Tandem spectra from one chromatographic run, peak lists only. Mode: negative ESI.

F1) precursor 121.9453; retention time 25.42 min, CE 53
#Ion m/z  rel_int
61.9883  100
91.9880  9
91.9928  11
94.0304  14

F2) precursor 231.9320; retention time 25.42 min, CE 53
#Ion m/z  rel_int
55.6021  5
61.9884  100
68.1436  6
72.4100  6
91.9917  15
92.3794  7
99.9271  11
101.7797  6

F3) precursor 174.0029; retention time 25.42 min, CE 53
#Ion m/z  rel_int
61.9883  100
62.1103  7
78.6358  6
85.2547  8
91.9898  10
92.2104  7

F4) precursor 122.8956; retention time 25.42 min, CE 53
#Ion m/z  rel_int
57.9785  35
59.7988  39
60.5504  35
63.1394  38
64.1515  39
66.5395  41
77.4649  43
86.7302  47
89.6632  46
91.9897  100

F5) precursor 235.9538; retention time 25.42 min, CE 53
#Ion m/z  rel_int
51.3123  6
58.2835  6
61.9883  100
91.7950  6
91.9907  15
112.0715  6

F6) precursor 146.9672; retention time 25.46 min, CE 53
#Ion m/z  rel_int
61.9884  100

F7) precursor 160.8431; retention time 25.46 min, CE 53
#Ion m/z  rel_int
53.4215  2
55.1770  2
55.5914  2
62.4624  2
68.6398  2
76.5107  2
83.3806  2
89.4275  2
91.9886  2
103.2708  2
113.4215  2
160.8433  100

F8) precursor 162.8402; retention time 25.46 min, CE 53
#Ion m/z  rel_int
61.9883  13
91.9892  3
142.1546  2
147.9818  2
162.8406  100

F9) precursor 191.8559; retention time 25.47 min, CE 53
#Ion m/z  rel_int
50.8953  3
61.9883  100
65.9154  4
90.9081  3
111.1113  4
145.8635  50
163.8738  28
183.1935  3
191.8564  6

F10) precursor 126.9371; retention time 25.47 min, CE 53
#Ion m/z  rel_int
58.2539  8
82.9467  100
91.9910  23
93.2216  10
94.4257  11
119.7931  10

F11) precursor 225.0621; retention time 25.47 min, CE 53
#Ion m/z  rel_int
61.9883  100
80.9297  23
87.9260  57
89.0250  23
104.9293  80
157.1303  19

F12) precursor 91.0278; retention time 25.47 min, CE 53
#Ion m/z  rel_int
55.0416  76
60.0904  72
61.0682  87
61.9232  81
63.9172  96
63.9980  83
69.9443  75
70.0489  100
72.9566  76
76.0023  79
77.9403  94
84.8927  90
91.0250  82

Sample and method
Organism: Mus musculus
Mass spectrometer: Thermo Q Exactive Orbitrap
Preparation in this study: Duodenal content extracted with acetone/acetonitrile/methanol with amino acid internal standards; HILIC (ZIC-HILIC) LC-MS/MS on Q Exactive Orbitrap, polarity switching, data-dependent MS2; QC-based normalization.
Sample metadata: treatment: intracerebroventricular leptin; material: duodenum intestinal content; dose: 3 µg per mouse; time: 4 h after injection; sample source: Intestinal content
Project: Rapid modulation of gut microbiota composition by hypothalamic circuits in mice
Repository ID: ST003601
